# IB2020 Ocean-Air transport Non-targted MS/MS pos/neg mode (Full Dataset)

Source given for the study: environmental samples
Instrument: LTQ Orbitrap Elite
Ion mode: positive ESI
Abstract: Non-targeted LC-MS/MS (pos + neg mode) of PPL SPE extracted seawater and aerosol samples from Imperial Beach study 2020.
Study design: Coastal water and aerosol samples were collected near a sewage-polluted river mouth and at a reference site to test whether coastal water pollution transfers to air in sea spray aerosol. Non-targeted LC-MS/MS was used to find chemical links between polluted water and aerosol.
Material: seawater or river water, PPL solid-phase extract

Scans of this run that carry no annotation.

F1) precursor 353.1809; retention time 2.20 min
m/z	Height (%)
353.1762	100
325.1855	22
335.1209	9
335.1633	5
307.1262	3
317.1100	3
335.0848	2
307.1764	2
293.1106	2
336.1059	1

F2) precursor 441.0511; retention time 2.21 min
m/z	Height (%)
441.0498	100
283.1277	77
285.1432	33
313.1382	13
299.1222	7
314.1461	5
271.0913	5
258.0961	4
226.0704	3
297.1435	3

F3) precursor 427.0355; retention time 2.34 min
m/z	Height (%)
427.0343	100
269.1121	67
271.1277	27
299.1224	12
300.1308	6
285.1067	6
244.0809	4
257.0762	4
241.1176	3
283.1272	3

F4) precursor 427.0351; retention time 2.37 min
m/z	Height (%)
427.0341	100
269.1118	70
271.1276	28
299.1220	12
285.1061	7
244.0798	5
257.0763	5
275.1233	5
300.1299	5
253.1172	3

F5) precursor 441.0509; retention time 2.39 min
m/z	Height (%)
441.0495	100
283.1273	81
285.1429	37
313.1378	14
299.1214	7
258.0956	5
314.1454	5
271.0909	4
297.1428	4
226.0696	4

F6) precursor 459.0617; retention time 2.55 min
m/z	Height (%)
261.1070	100
198.9606	95
260.0992	43
201.0861	41
72.0564	14
231.0967	10
331.1489	8
229.0808	8
427.0337	6
213.0859	5

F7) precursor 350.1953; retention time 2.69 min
m/z	Height (%)
350.1955	100
332.1146	4
332.1525	3
304.1194	2
332.1858	2
333.1443	1
203.1012	1
318.1421	1
322.1298	1
305.1488	1

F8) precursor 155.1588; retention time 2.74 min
m/z	Height (%)
155.1584	100
121.0974	75
92.0599	28
91.0536	16
93.0662	1

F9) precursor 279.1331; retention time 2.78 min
m/z	Height (%)
279.1342	100
147.0910	85
261.1228	13
247.1068	6
235.1431	4
262.1059	4
233.1292	3
229.0964	3
261.1575	3
261.0899	3

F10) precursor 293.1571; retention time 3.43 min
m/z	Height (%)
293.1565	100
171.1202	91
172.1236	7
275.1463	5
105.0330	4
153.1097	2

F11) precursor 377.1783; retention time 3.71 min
m/z	Height (%)
359.1573	100
345.1420	70
359.1176	38
331.1633	28
345.1053	27
317.1476	26
126.1268	25
359.1963	23
303.1328	21
331.1232	20

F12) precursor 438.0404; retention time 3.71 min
m/z	Height (%)
266.1374	100
311.1348	67
252.1218	61
238.1064	47
296.1111	28
438.0399	26
267.1407	21
192.1005	16
310.1273	15
265.1290	14

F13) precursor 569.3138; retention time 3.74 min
m/z	Height (%)
569.3220	100
551.1816	5
184.0739	4
491.1657	4
86.0958	3
82.0523	2
125.8713	2
358.1404	2
562.6583	2
206.0798	2

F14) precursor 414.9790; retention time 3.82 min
m/z	Height (%)
341.0758	100
383.1765	51
397.1322	42

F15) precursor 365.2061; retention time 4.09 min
m/z	Height (%)
365.2083	100
337.1384	11
277.1169	10
319.1279	9
305.1133	8
259.1074	7
333.1446	6
301.1156	5
347.1274	5
347.1547	5

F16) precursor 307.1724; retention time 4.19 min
m/z	Height (%)
185.1357	100
307.1720	72
186.1390	8

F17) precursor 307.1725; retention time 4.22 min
m/z	Height (%)
185.1358	100
307.1722	77
186.1391	8

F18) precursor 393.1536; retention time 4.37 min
m/z	Height (%)
333.1433	100
361.1368	95
375.1550	62
361.1770	51
375.1893	33
347.1973	27
331.1530	24
361.2175	22
215.8599	20
375.2312	17

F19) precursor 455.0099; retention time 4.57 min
m/z	Height (%)
220.9543	100
91.8906	44
203.7622	38
310.7590	38
138.9007	38
236.2239	37
387.3484	36
204.0977	36
184.1432	36
127.9737	35

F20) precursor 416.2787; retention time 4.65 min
m/z	Height (%)
416.2818	100
398.2674	62
274.2155	23
190.1581	9
380.2568	6
138.1272	2
177.1508	2
259.1330	2
178.1592	2
188.1429	2

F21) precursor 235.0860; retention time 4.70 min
m/z	Height (%)
235.0859	100
151.0384	2
207.1163	2
175.1110	2
175.0744	2
217.0998	1
128.0334	1
217.1203	1
207.0776	1
223.0485	1

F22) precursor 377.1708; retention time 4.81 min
m/z	Height (%)
377.1660	100
359.1491	6
219.1123	5
345.1411	4
331.1562	3
317.1439	3
313.1435	3
299.1282	2
271.1313	2
285.1462	2

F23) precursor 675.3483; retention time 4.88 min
m/z	Height (%)
675.3456	100
601.3456	23
176.1062	23
602.3480	9
177.1100	3
234.1113	3
206.1164	3
184.0734	2
216.0999	1

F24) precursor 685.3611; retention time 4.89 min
m/z	Height (%)
685.3615	100
184.0715	6
434.4196	4
241.1218	4
186.1254	4
149.1868	4
623.2420	4
474.2145	4
164.0713	4
280.8228	4

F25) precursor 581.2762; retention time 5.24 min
m/z	Height (%)
581.2769	100
563.1941	9
549.2015	7
184.0719	7
147.0789	6
109.0636	5
151.0739	5
189.0891	5
135.0795	5
259.1304	4

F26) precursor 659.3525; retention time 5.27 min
m/z	Height (%)
659.3549	100
176.1055	23
585.3531	20
184.0723	9
641.2769	6
234.1132	5
135.0327	5
616.7562	4
497.0991	4
101.0040	4

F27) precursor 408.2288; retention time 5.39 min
m/z	Height (%)
408.2288	100
390.2208	33
376.1372	7
376.1767	5
390.1503	4
348.1443	4
330.1350	3
362.1577	3
334.1300	2
348.1806	2

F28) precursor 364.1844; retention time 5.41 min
m/z	Height (%)
364.1839	100
363.1902	51

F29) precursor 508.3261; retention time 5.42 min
m/z	Height (%)
508.3279	100
490.3136	81
434.3241	17
110.0957	12
472.3032	11
416.3103	3

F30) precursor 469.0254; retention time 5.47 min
m/z	Height (%)
220.9537	100
141.0544	58
316.2219	53
364.1898	51
160.1743	50
412.7284	36
437.1364	35
78.0269	33
93.9601	30
330.1159	30

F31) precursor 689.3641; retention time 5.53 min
m/z	Height (%)
689.3620	100
176.1063	37
601.3451	37
184.0723	6
206.1164	5
234.1097	5
156.1003	3
364.8363	3
175.0755	2
308.9396	2

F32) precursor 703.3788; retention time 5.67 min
m/z	Height (%)
703.3771	100
190.1217	38
248.1268	30
615.3605	27
220.1321	18
616.3644	9
191.1271	4
533.2774	3
249.1306	3
184.0722	3

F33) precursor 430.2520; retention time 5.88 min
m/z	Height (%)
430.2516	100
392.2774	5
393.2814	3
290.1318	1
252.1585	1
394.2837	1

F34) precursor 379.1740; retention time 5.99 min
m/z	Height (%)
379.1699	100
301.1412	13
361.1622	13
347.1512	12
319.1522	12
315.1567	12
333.1676	11
347.1096	9
343.1538	9
329.1361	8

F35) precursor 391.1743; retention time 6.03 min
m/z	Height (%)
391.1704	100
373.1620	13
313.1418	10
359.1481	10
331.1535	9
345.1674	9
285.1473	9
327.1568	8
299.1581	6
271.1306	6

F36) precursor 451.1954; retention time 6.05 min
m/z	Height (%)
451.1982	100
433.1890	4
419.1217	4
235.0951	3
207.0894	3
407.1614	3
433.1423	3
419.1671	3
391.1730	2
373.1624	2

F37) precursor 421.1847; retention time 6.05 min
m/z	Height (%)
421.1863	100
207.0900	14
403.1715	11
343.1528	11
389.1151	10
329.1372	9
389.1581	8
361.1289	8
235.0957	8
339.1595	7

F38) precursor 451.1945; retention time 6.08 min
m/z	Height (%)
451.1984	100
407.1634	5
433.1863	4
419.1195	4
419.1643	3
313.1403	2
433.1415	2
109.0641	2
145.1008	2
389.1535	2

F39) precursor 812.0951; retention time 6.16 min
m/z	Height (%)
372.1479	100
258.1246	45
374.1451	36
184.0731	21
592.0367	19
302.0753	14
574.0225	13
812.0840	12
304.0737	10
260.1226	9

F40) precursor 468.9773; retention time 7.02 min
m/z	Height (%)
468.9760	100
174.0669	12
175.0746	5
169.0125	5
186.0152	2
326.9500	1
342.0714	1
300.9713	1
324.0614	1
176.0781	1

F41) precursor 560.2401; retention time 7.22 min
m/z	Height (%)
560.2369	100
472.2231	35
456.2283	23
524.2616	21
420.2522	8
430.2119	8
500.2155	8
294.2200	5
436.2425	4
491.7133	3

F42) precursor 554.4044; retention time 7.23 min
m/z	Height (%)
554.4061	100
536.3915	45
312.2154	29
518.3820	29
480.3660	13
156.1013	11
462.3542	11
184.0730	8
284.2215	6
238.1803	6

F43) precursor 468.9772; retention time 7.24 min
m/z	Height (%)
468.9759	100
174.0668	11
169.0125	5
175.0746	4
186.0150	2
342.0710	1
326.9501	1
300.9691	1
324.0625	1
229.1574	1

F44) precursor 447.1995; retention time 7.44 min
m/z	Height (%)
447.1990	100
415.1758	5
429.1803	5
387.1782	5
403.2096	4
429.2332	4
327.1586	3
369.1666	3
351.1572	3
355.1533	3

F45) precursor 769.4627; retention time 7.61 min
m/z	Height (%)
769.4600	100
709.4384	48
691.4299	10
710.4400	9
751.4412	5
184.0724	4
673.4066	4
692.4210	2
566.0316	2
368.7287	2

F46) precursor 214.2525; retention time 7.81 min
m/z	Height (%)
214.2517	100
214.0752	11
213.0690	10

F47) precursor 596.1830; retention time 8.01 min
m/z	Height (%)
309.2410	100
327.2516	30
235.2047	26
217.1941	14
184.0725	12
155.0096	11
278.2461	11
271.2256	9
455.1625	7
62.0602	6

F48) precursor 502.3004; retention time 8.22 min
m/z	Height (%)
184.0719	100
434.3417	69
194.1167	63
309.1440	60
147.1169	60
341.2076	46
466.2598	45
295.8836	43
73.0071	42
149.0583	41

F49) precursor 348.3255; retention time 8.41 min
m/z	Height (%)
348.3275	100
136.1114	14
256.2625	5
91.0536	4
240.2672	4
211.2046	3
97.1005	2
83.0849	2
186.2208	2
111.1162	1

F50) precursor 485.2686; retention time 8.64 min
m/z	Height (%)
285.2409	100
139.0146	22
286.2442	10
213.0511	9
405.2379	5
485.2636	4
201.0335	3
177.0300	3

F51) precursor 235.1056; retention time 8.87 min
m/z	Height (%)
235.1055	100
151.0385	56
111.0531	21
152.0418	3

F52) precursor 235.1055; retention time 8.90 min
m/z	Height (%)
235.1053	100
151.0384	46
111.0531	17
152.0417	1

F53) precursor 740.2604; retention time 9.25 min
m/z	Height (%)
574.3702	100
575.3742	85
576.3819	58
577.3887	30
578.3865	13
400.2289	9
132.1011	9
612.3430	8
440.2609	7
225.1628	5

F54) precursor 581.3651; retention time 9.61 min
m/z	Height (%)
581.3645	100
184.0725	13
185.0760	3
104.1064	1
93.0697	1

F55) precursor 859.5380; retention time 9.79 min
m/z	Height (%)
859.5341	100
184.0728	2
667.6378	1
104.1064	1
216.0969	1

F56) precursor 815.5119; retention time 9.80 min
m/z	Height (%)
815.5083	100
654.4258	1

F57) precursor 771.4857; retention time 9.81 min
m/z	Height (%)
771.4823	100
771.6027	3
771.6564	3

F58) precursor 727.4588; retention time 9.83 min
m/z	Height (%)
727.4564	100

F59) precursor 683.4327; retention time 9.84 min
m/z	Height (%)
683.4305	100

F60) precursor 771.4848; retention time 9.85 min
m/z	Height (%)
771.4828	100
184.0723	33
104.1060	2
218.1004	2
195.0003	1
89.0305	1
210.0466	1
746.1561	1
177.0207	1
220.0685	1
